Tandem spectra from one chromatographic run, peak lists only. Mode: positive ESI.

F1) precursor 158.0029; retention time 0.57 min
78.9973	9
97.0077	41
106.9920	49
125.0026	100

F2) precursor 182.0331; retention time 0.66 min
99.9799	9
117.9905	100
136.0011	94
141.0064	12
159.0171	12

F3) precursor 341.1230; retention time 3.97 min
147.0804	17
161.0959	17
173.0961	18
175.0756	16
177.0915	15
189.0908	29
191.1059	15
203.1066	22
217.0855	29
231.1014	26
231.1384	18
235.0944	17
247.0295	21
259.0975	28
259.1305	18
263.0891	18
275.0231	27
277.1077	44
295.1183	29
305.1023	26
305.1381	19
309.1074	14
309.1456	16
323.0272	18
323.1112	46
324.1098	16
324.1471	22
341.1211	100

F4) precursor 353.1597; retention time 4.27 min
145.1014	46
157.1013	46
171.1171	43
173.0963	42
187.1115	44
201.0908	58
201.1273	43
215.1061	69
229.0858	48
229.1219	57
243.1014	71
243.1375	47
247.0960	43
257.1179	42
261.1128	67
271.0971	55
271.1316	71
275.1384	55
289.1079	97
289.1445	54
307.1187	79
317.1029	48
317.1392	86
318.1379	43
321.1448	69
335.1141	100
335.1546	90
336.1470	61

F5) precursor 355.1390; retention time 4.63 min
157.1006	35
161.0963	49
173.0964	37
177.0908	41
185.0964	33
187.1115	34
189.0909	42
203.1064	55
213.0909	43
217.0862	47
217.1226	37
231.1017	64
245.1173	66
249.1096	34
259.0946	42
263.1267	43
273.1122	66
273.1480	35
277.1092	60
291.1233	100
295.1234	40
309.1345	55
319.1177	66
319.1544	45
320.1189	33
337.1302	92
338.1278	45
338.1636	34

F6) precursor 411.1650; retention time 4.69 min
173.0961	24
185.0970	27
199.1120	30
201.0907	26
203.1062	28
227.1069	33
241.1223	35
269.1165	31
273.1125	26
283.1330	32
287.0922	28
287.1282	32
301.1077	34
301.1438	43
311.1282	26
315.1235	34
329.1385	52
333.1346	35
347.1108	35
347.1513	54
357.1340	33
365.1620	25
375.1444	52
376.1450	31
393.1170	31
393.1615	61
394.1516	39
411.1710	100

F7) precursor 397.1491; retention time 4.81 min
161.0962	19
171.1172	17
189.0910	22
203.1066	23
217.0856	18
227.1071	19
229.1214	19
241.1224	18
243.1384	19
245.1164	23
255.1022	18
259.0971	17
269.1177	20
273.1126	35
287.1278	30
301.1081	24
315.1230	35
315.1585	21
319.1187	27
333.1335	36
343.1174	18
351.1422	26
361.1271	36
361.1665	21
365.1325	50
379.1365	58
380.1826	20
397.1455	100

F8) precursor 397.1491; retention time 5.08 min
119.0855	17
203.1073	17
209.0786	30
215.1064	23
227.1081	22
229.1228	18
231.1018	17
241.1227	18
245.1176	23
255.1016	21
259.0962	16
273.1122	30
287.1277	24
301.1068	21
301.1434	18
305.1397	19
315.1227	26
315.1589	22
319.1185	21
333.1340	33
337.1263	17
351.1421	21
361.1255	25
361.1677	25
379.1365	40
379.1787	22
380.1330	22
397.1449	100

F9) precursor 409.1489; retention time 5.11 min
109.0647	10
161.0955	8
225.0903	8
227.1062	9
229.1226	10
243.1390	9
253.1212	8
255.1370	8
257.1165	9
271.0957	8
285.1117	9
285.1472	8
299.1272	10
313.1425	9
317.1381	8
327.1216	12
327.1582	16
331.1170	12
345.1322	19
345.1698	10
363.1418	14
373.1245	14
373.1682	12
377.1245	10
391.1353	21
391.1863	12
392.1718	8
409.1458	100

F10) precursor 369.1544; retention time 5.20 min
109.0649	27
133.1012	24
147.0805	24
161.0963	29
173.0963	24
187.1112	26
189.0910	28
199.1122	26
203.1063	32
217.1224	37
227.1070	24
231.1013	29
231.1381	25
245.1170	43
259.1330	47
273.1123	36
277.1410	25
287.1276	47
291.1227	35
305.1386	62
307.2372	32
315.1224	29
323.1493	29
325.2485	61
333.1331	52
351.1444	71
352.1434	44
369.1520	100

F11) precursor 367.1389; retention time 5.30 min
145.1010	12
173.0962	16
187.1118	13
201.0912	13
203.1062	12
205.1218	17
215.1068	18
215.1426	12
229.1222	20
233.1178	12
243.1018	16
243.1381	22
257.1171	17
257.1541	13
259.1332	12
271.1326	21
275.1275	14
285.1123	14
285.1483	18
289.1435	18
303.1231	25
303.1590	22
321.1334	19
331.1174	15
331.1538	23
349.1281	27
349.1655	27
367.1366	100

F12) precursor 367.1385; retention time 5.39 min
173.0964	13
187.1121	12
199.1116	11
201.0908	11
215.1075	16
229.1225	19
243.1012	16
243.1377	14
257.1177	17
257.1540	11
261.1121	14
271.0985	11
271.1306	12
275.1283	17
285.1125	12
285.1483	19
289.1075	13
303.1228	23
303.1589	21
307.1187	12
321.1334	13
331.1172	12
331.1542	22
335.1136	13
349.1279	26
349.1658	20
350.1659	11
367.1363	100

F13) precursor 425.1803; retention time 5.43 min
107.0857	50
109.0649	57
128.0819	60
163.0753	51
193.0852	47
215.1068	54
227.1075	63
241.1227	53
255.1370	66
269.1166	51
273.1112	50
283.1331	59
287.1283	54
301.1432	69
315.1216	55
315.1597	58
329.1385	55
343.1164	47
343.1534	74
347.1496	53
361.1289	50
361.1693	77
371.1490	54
389.1610	86
390.1610	76
407.1283	54
407.1748	100
408.1704	61

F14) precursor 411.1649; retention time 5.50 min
157.1013	17
189.0907	20
199.1120	18
203.1055	21
215.1069	21
227.1067	25
241.1220	18
259.1328	20
269.1168	21
273.1139	21
283.1329	18
287.1273	27
297.1114	18
301.1436	22
305.1374	19
315.1221	33
329.1382	36
329.1764	18
333.1333	26
347.1487	42
357.1334	18
365.1593	22
375.1415	28
375.1818	20
376.1436	38
393.1514	37
394.1502	25
411.1680	100

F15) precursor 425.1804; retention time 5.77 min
83.0493	46
95.0492	46
109.0649	56
119.0856	47
123.0806	50
173.0962	47
201.0910	45
215.1070	47
241.1218	45
255.1378	53
283.1327	65
287.1278	58
301.1426	47
311.1278	49
315.1232	50
315.1592	58
329.1389	60
333.1334	49
343.1542	88
347.1501	60
361.1658	84
365.1599	49
375.1459	47
389.1569	100
390.1603	56
393.1570	49
407.1725	90
408.1715	75

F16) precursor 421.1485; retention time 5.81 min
109.0649	7
119.0856	6
145.1012	5
147.0804	5
149.0596	5
173.0964	6
187.1124	5
199.1119	5
215.1070	5
225.1276	6
227.1068	5
283.1335	6
297.1130	5
297.1489	9
311.1642	7
315.1594	6
329.1402	5
339.1596	9
343.1548	8
357.1700	10
375.1441	6
375.1816	7
377.1577	6
385.1669	11
389.1228	7
403.1365	9
403.1819	15
421.1465	100

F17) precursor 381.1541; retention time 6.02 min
183.1167	13
187.1119	12
209.0793	13
211.1116	13
215.1063	15
229.1222	19
243.1382	15
257.1164	18
257.1543	14
271.1330	13
275.1278	14
285.1122	17
285.1482	14
289.1435	14
299.1275	14
299.1647	21
303.1228	18
303.1591	14
317.1385	18
317.1747	21
321.1339	14
335.1488	14
345.1325	14
345.1699	16
349.1275	16
363.1398	30
363.1825	21
381.1511	100

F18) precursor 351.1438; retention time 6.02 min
157.1013	13
173.0961	11
185.1325	10
199.1121	10
213.1273	10
217.1224	13
227.1073	10
231.1021	10
231.1382	11
241.1227	11
245.1171	11
259.1324	15
269.1537	11
273.1126	15
273.1484	10
287.1281	17
287.1642	19
291.1253	11
291.1571	11
305.1385	16
305.1757	11
315.1221	10
315.1594	25
319.1181	10
333.1330	24
333.1698	25
334.1668	14
351.1416	100

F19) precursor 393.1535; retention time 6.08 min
157.1015	6
173.0959	6
189.0910	6
227.1072	6
241.1223	8
255.1012	6
269.1176	8
269.1519	7
271.1329	6
283.1322	7
283.1674	6
287.1279	6
301.1432	8
311.1276	6
311.1636	6
315.1234	7
315.1600	6
329.1381	10
329.1746	12
331.1529	5
333.1339	6
347.1484	7
357.1304	6
357.1718	8
361.1229	6
375.1376	15
375.1848	13
393.1520	100

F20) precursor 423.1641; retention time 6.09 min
107.0852	8
119.0855	10
121.0643	8
145.1007	8
157.1008	8
177.0909	8
239.1056	9
253.1214	9
271.1325	7
281.1508	8
285.1115	8
313.1429	11
327.1232	9
331.1527	8
341.1381	8
341.1748	11
345.1319	12
345.1696	8
359.1485	9
359.1901	11
363.1419	10
377.1578	11
387.1408	8
387.1816	10
391.1387	9
405.1512	9
405.1988	13
423.1613	100

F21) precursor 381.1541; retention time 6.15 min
157.1011	12
185.1324	12
187.1116	15
209.0784	12
211.1132	13
215.1071	17
229.1224	19
243.1017	14
243.1379	14
257.1168	17
271.1324	13
275.1281	14
285.1120	14
289.1444	13
299.1278	14
299.1638	15
303.1226	16
303.1596	14
317.1380	21
317.1749	16
321.1342	14
335.1484	15
345.1335	15
345.1702	25
349.2493	17
363.1432	27
363.1809	28
381.1516	100

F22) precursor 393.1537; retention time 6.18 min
109.0649	6
157.1012	6
171.1165	6
173.0960	6
177.0908	6
183.1172	6
227.1068	7
241.1225	7
255.1013	6
255.1385	6
269.1176	6
283.1332	8
283.1691	6
287.1281	7
297.1491	7
301.1435	8
311.1647	7
315.1221	6
329.1382	10
329.1684	11
333.1325	8
347.1483	8
357.1311	5
357.1696	12
361.1284	8
375.1381	14
375.1848	16
393.1519	100

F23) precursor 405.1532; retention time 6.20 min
81.0700	4
123.0803	4
135.0803	4
143.0855	4
151.0755	4
157.1012	4
173.0961	4
215.1065	4
225.1273	4
253.1225	4
281.1528	4
295.1326	5
295.1697	5
309.1483	5
313.1429	5
323.1639	6
327.1228	4
327.1591	4
341.1377	5
341.1752	6
359.1487	6
361.1624	5
369.1327	4
369.1697	8
373.1282	5
387.1375	11
387.1868	10
405.1518	100

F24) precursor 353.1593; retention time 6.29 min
83.0493	8
107.0853	8
119.0854	9
133.1012	9
173.1329	7
187.1118	9
189.0909	7
201.0916	8
201.1275	9
215.1067	8
229.1225	13
243.1379	12
247.1330	10
257.1170	9
261.1487	10
271.1326	9
275.1278	12
289.1438	16
289.1793	8
303.1225	8
307.1545	11
317.1384	11
317.1747	9
318.1783	8
321.0987	13
335.1485	22
336.1514	9
353.1571	100

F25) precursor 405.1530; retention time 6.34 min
109.0648	6
111.0441	4
123.0801	4
161.0962	4
183.1169	4
187.1116	4
189.0908	4
199.1121	4
211.1121	4
267.1385	4
281.1537	4
295.1691	4
299.1638	5
323.1647	5
327.1601	4
341.1382	5
341.1752	6
343.1516	4
345.1314	4
359.1484	4
359.1857	6
361.1634	6
369.1314	5
369.1707	6
373.1275	4
387.1362	10
387.1860	12
405.1516	100

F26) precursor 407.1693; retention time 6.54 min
97.0648	5
107.0854	5
109.0648	5
119.0855	5
135.0804	6
163.0752	5
171.1167	6
187.1122	5
201.0908	5
241.1225	6
255.1377	6
283.1322	7
283.1690	5
297.1485	8
301.1429	7
311.1268	5
315.1593	7
325.1435	6
325.1798	7
329.1393	7
343.1531	6
343.1906	5
361.1635	8
371.1487	7
375.1419	8
389.1544	12
389.1974	7
407.1678	100

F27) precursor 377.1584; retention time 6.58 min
95.0855	4
123.0805	4
157.1012	5
173.0958	5
175.1115	5
183.1165	5
197.1321	5
211.1119	5
225.1273	6
243.1378	5
253.1221	5
257.1538	5
267.1371	4
271.1324	8
285.1492	6
295.1320	5
299.1281	6
299.1649	6
313.1429	7
313.1794	8
317.1394	7
331.1539	10
341.1381	5
341.1750	8
345.1340	5
359.1477	14
359.1832	10
377.1573	100

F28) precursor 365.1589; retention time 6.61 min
107.0856	8
133.1006	9
145.1014	8
157.1010	9
159.1171	9
171.1170	11
173.0962	8
185.1329	8
213.1281	11
241.1230	11
241.1587	8
245.1172	8
255.1378	12
259.1333	12
269.1539	8
273.1487	12
287.1278	16
287.1642	9
301.1433	20
301.1797	16
305.1377	11
319.1531	13
329.1373	13
329.1755	15
333.1342	11
347.1480	21
347.1856	16
365.1574	100

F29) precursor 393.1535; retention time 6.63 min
109.0647	8
135.0807	7
157.1011	7
161.0957	6
171.1167	6
187.1114	7
199.1126	8
229.1223	6
241.1223	7
255.1380	8
269.1539	9
283.1329	6
283.1690	6
287.1280	6
311.1640	7
315.1246	8
315.1599	9
329.1385	9
329.1750	11
333.1697	7
343.1545	7
347.1492	8
357.1697	10
358.1707	6
361.1256	8
375.1395	9
375.1819	18
393.1514	100

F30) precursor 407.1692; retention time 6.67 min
119.0852	5
123.0803	6
145.1012	6
171.1169	5
173.0965	5
183.1169	7
199.1121	6
241.1219	5
255.1375	5
269.1539	5
283.1331	8
283.1691	6
289.0796	8
297.1472	6
301.1441	6
311.1287	7
325.0835	5
325.1812	7
329.1742	6
343.1545	7
343.1907	6
361.1631	8
371.1465	6
371.1862	10
375.1443	6
389.1548	14
389.2048	8
407.1677	100

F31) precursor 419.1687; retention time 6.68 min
95.0489	5
107.0852	4
109.0645	4
123.0413	5
123.0801	4
131.0848	3
133.1007	4
157.1006	4
159.1169	4
197.0779	4
215.1062	4
241.1210	4
267.1370	4
313.1427	4
327.1584	4
337.1773	4
341.1378	4
341.1743	4
355.1531	4
355.1887	5
357.1661	5
373.1618	4
375.1778	4
383.1864	8
387.1422	5
401.1497	12
401.1951	11
419.1660	100

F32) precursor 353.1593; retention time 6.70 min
109.0649	19
119.0854	18
123.0804	17
171.1169	17
173.0961	19
187.1120	26
201.1278	17
215.1069	22
229.1224	29
233.1162	24
243.1371	21
247.1316	27
257.1173	17
261.1116	18
271.1331	23
271.1660	17
275.1277	23
289.1433	35
289.1794	19
293.1385	23
303.1229	17
307.1535	32
317.1385	21
317.1741	17
321.1334	21
335.1480	33
336.1524	17
353.1574	100

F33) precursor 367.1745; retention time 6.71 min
95.0857	7
107.0855	7
123.0805	7
159.1165	6
171.1172	7
173.0958	7
187.1122	7
191.1066	6
215.1064	6
229.1230	8
237.1100	12
243.1384	10
257.1539	7
261.1488	6
271.1334	6
285.1487	11
289.1429	9
303.1593	10
307.1538	6
321.1694	8
331.1538	12
331.1910	6
332.1576	7
335.1109	6
349.1642	16
349.2021	6
350.1666	6
367.1729	100

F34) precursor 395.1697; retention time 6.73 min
105.0701	9
109.0650	10
121.1012	11
135.0800	13
147.0805	10
157.1012	12
163.0750	9
185.0958	9
215.1064	10
217.1219	10
229.1222	12
243.1373	12
257.1156	13
271.1329	17
285.1485	10
299.1278	18
299.1638	13
303.1581	9
313.1433	13
313.1808	9
317.1383	14
331.1531	14
349.1650	12
359.1488	19
359.1866	12
363.1442	12
377.1579	23
395.1678	100

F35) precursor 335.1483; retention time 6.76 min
109.0647	6
119.0853	6
123.0806	7
133.1009	6
157.1015	9
171.1173	7
173.0966	8
183.1170	8
187.1115	7
189.0905	6
201.1280	9
215.1070	9
215.1422	7
229.1223	10
243.1375	10
247.1328	6
257.1171	10
257.1528	6
271.1336	10
271.1699	12
275.1271	13
289.1433	12
289.1797	8
299.1270	7
299.1642	10
317.1380	19
317.1749	19
335.1468	100

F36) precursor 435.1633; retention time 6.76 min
107.0854	8
109.0648	9
121.1014	7
123.0806	7
151.0758	6
173.0957	6
209.1331	6
211.1114	7
215.1069	7
217.0862	6
255.1384	6
293.1529	6
297.1483	6
307.1683	6
311.1650	7
329.1739	6
339.1596	8
343.1543	7
353.1750	6
357.1310	6
357.1696	7
371.1859	10
389.1956	8
399.1828	12
403.1381	9
417.1488	8
417.1950	15
435.1572	100

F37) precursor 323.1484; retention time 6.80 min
109.0647	10
119.0855	10
123.0804	9
133.1012	11
157.1014	9
159.1167	11
161.0967	12
171.1171	10
173.1326	9
175.1125	9
185.0967	9
199.1122	10
203.1067	15
217.1226	13
231.1379	16
235.1312	12
245.1172	20
249.1117	15
259.1331	16
259.1693	14
263.1277	13
265.1043	11
277.1430	16
287.1268	10
287.1643	12
305.1381	24
305.1742	21
323.1468	100

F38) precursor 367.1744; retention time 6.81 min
95.0855	9
107.0854	9
109.1012	9
123.0804	7
135.0805	8
157.1013	8
159.1166	7
163.0746	7
177.0913	8
189.0909	7
201.1271	7
215.1068	7
229.1220	10
237.1098	10
243.1386	11
257.1534	7
271.1327	9
275.1648	7
285.1484	11
289.1426	11
303.1591	15
317.1381	7
331.1533	10
332.1562	8
349.0291	8
349.1641	18
350.1644	11
367.1726	100

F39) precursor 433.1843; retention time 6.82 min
79.0546	7
83.0494	5
93.0699	5
95.0492	10
95.0855	5
97.0651	9
97.1014	12
107.0856	9
109.0645	5
119.0856	8
123.0421	6
125.0962	10
133.0648	5
135.0803	8
137.0587	5
143.1068	9
159.0808	5
173.0959	6
177.0912	5
201.0915	5
255.1226	5
369.1722	6
371.1859	5
389.1949	5
401.1591	6
415.1669	11
415.2147	6
433.1895	100

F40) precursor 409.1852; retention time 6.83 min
95.0491	45
107.0857	47
109.0650	76
119.0854	57
123.0802	65
135.0805	48
157.1012	48
173.0962	54
177.0900	52
191.1063	45
197.1323	45
201.0905	51
211.1117	44
225.1276	50
229.1218	45
271.1328	55
285.1488	68
299.1641	55
303.1588	55
313.1429	69
327.1574	51
331.1544	66
345.1697	100
373.1625	85
377.1208	48
377.1590	68
391.1744	92
392.1760	46

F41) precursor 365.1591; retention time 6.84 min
107.0853	10
109.0649	10
145.1013	10
157.1018	10
171.1165	11
173.1326	8
175.0753	9
187.1113	9
199.1110	11
217.1220	11
241.1224	9
245.1169	10
259.1338	12
259.1708	10
273.1480	10
287.1295	12
287.1596	11
301.1434	14
301.1797	13
305.1382	11
319.1531	14
319.1907	9
329.1381	9
329.1744	15
333.1328	12
347.1482	21
347.1860	23
365.1574	100

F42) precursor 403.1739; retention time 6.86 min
81.0701	5
83.0494	3
93.0702	3
95.0855	3
97.0651	3
107.0854	4
109.0653	3
119.0857	4
121.1017	3
123.0422	3
123.0803	4
145.1012	3
157.1014	3
161.0964	5
173.0960	4
229.1233	3
241.1218	4
325.1789	3
339.1587	5
339.1953	4
341.1722	4
357.1697	5
359.1848	3
368.1800	4
371.1494	3
385.1603	10
385.2030	5
403.1737	100

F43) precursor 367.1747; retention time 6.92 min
95.0857	11
109.0650	10
123.0805	13
133.1007	12
145.1011	10
163.0750	10
173.0956	16
191.1066	10
211.1125	11
215.1069	12
229.1220	18
237.1106	11
243.1394	18
247.1328	10
257.1541	16
261.1483	13
271.1334	15
285.1494	15
289.1434	24
303.1595	26
307.1536	13
317.1381	11
331.1539	21
332.1572	15
335.1487	12
349.1643	25
350.1671	15
367.1731	100

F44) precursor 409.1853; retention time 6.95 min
107.0855	16
119.0856	18
133.1012	16
145.1010	15
157.1014	15
159.0808	15
173.0962	22
179.0689	17
203.1068	18
215.1070	17
217.1227	18
225.1272	16
229.1223	15
237.1100	17
257.1168	15
267.1377	17
271.1328	16
285.1479	23
313.1432	20
327.1591	19
331.1540	23
345.1707	32
363.1821	17
373.1641	21
377.1586	24
391.1735	42
392.1761	23
409.1902	100

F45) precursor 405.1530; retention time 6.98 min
95.0489	40
109.0645	41
119.0854	46
121.0644	47
123.0801	45
133.1008	40
135.0801	44
145.1007	43
157.1008	42
159.0800	40
173.0955	39
199.1116	39
241.1226	63
283.1327	45
283.1682	41
311.1636	41
325.1775	42
329.1370	54
343.1521	55
343.1895	58
357.1307	44
361.2004	43
363.1764	42
371.1462	49
371.1873	76
375.1421	78
389.1546	100
389.1945	80

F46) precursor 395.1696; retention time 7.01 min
93.0699	13
95.0492	15
95.0855	13
107.0855	16
109.0647	14
133.1014	16
173.0963	15
203.1058	14
215.1069	16
229.1218	18
243.1381	17
257.1186	14
271.1330	19
285.1128	14
285.1483	16
289.1428	15
313.1433	14
317.1387	16
331.1547	13
331.1902	14
359.1470	15
359.1855	14
360.1889	15
363.1427	15
377.1554	22
377.2000	18
378.1607	15
395.1678	100

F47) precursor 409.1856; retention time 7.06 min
97.0650	15
99.0442	15
111.0440	13
121.0650	13
123.0809	13
145.1015	13
147.0804	13
149.0963	13
163.0748	14
167.0702	13
171.1168	17
187.1120	15
211.1118	16
215.1069	18
215.1281	23
237.1114	14
243.1386	19
267.1371	15
271.1331	15
285.1481	19
313.1424	23
331.1549	23
345.1708	20
349.1657	14
373.1644	16
391.1751	23
392.1783	16
409.1895	100

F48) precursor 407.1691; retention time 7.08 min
97.0649	7
107.0856	6
109.0648	7
119.0856	7
133.1015	6
145.1013	6
161.0964	7
173.0962	8
177.0901	7
187.1119	7
213.1276	7
241.1234	6
255.1387	6
283.1322	8
283.1690	6
311.1643	7
315.1606	6
329.1379	7
329.1763	10
343.1546	9
343.1895	11
361.2016	8
371.1464	8
371.1863	8
375.1428	10
389.1527	12
389.1995	11
407.1675	100

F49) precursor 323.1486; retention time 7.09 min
97.0649	7
107.0859	10
109.0650	8
119.0859	9
123.0803	8
145.1014	7
157.1012	10
159.1174	11
171.1167	9
175.1116	12
177.0904	8
199.1121	10
203.1062	13
217.1225	12
231.1376	10
235.1312	11
245.1168	12
259.0854	18
259.1299	10
259.1702	12
263.1272	13
265.1051	10
277.1431	12
287.1274	9
287.1642	11
305.1382	17
305.1746	19
323.1468	100

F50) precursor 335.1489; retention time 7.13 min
95.0854	10
97.0649	12
123.0804	9
133.1010	9
157.1008	11
159.1171	10
161.0962	9
171.1171	9
173.0959	10
183.1169	8
187.1122	8
197.1320	8
201.1277	9
215.1063	10
229.1225	11
243.1387	12
257.1170	9
257.1538	8
271.1370	13
271.1679	16
275.1281	11
275.1612	9
289.1433	16
289.1802	11
299.1646	12
317.1380	18
317.1746	21
335.1470	100

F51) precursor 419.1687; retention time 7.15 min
95.0491	4
95.0853	5
99.0439	5
107.0854	4
109.0645	6
109.1011	4
123.0419	11
123.0804	4
135.0799	4
137.0570	6
137.0957	4
145.1008	4
149.0953	4
161.0956	5
165.0907	4
197.0775	6
267.1356	4
295.1314	4
337.1781	4
341.1750	4
355.1902	4
373.2013	4
375.1767	5
383.1817	5
387.1382	7
401.1523	8
401.2018	9
419.1642	100

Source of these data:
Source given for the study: environmental samples
MS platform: Q Exactive
Run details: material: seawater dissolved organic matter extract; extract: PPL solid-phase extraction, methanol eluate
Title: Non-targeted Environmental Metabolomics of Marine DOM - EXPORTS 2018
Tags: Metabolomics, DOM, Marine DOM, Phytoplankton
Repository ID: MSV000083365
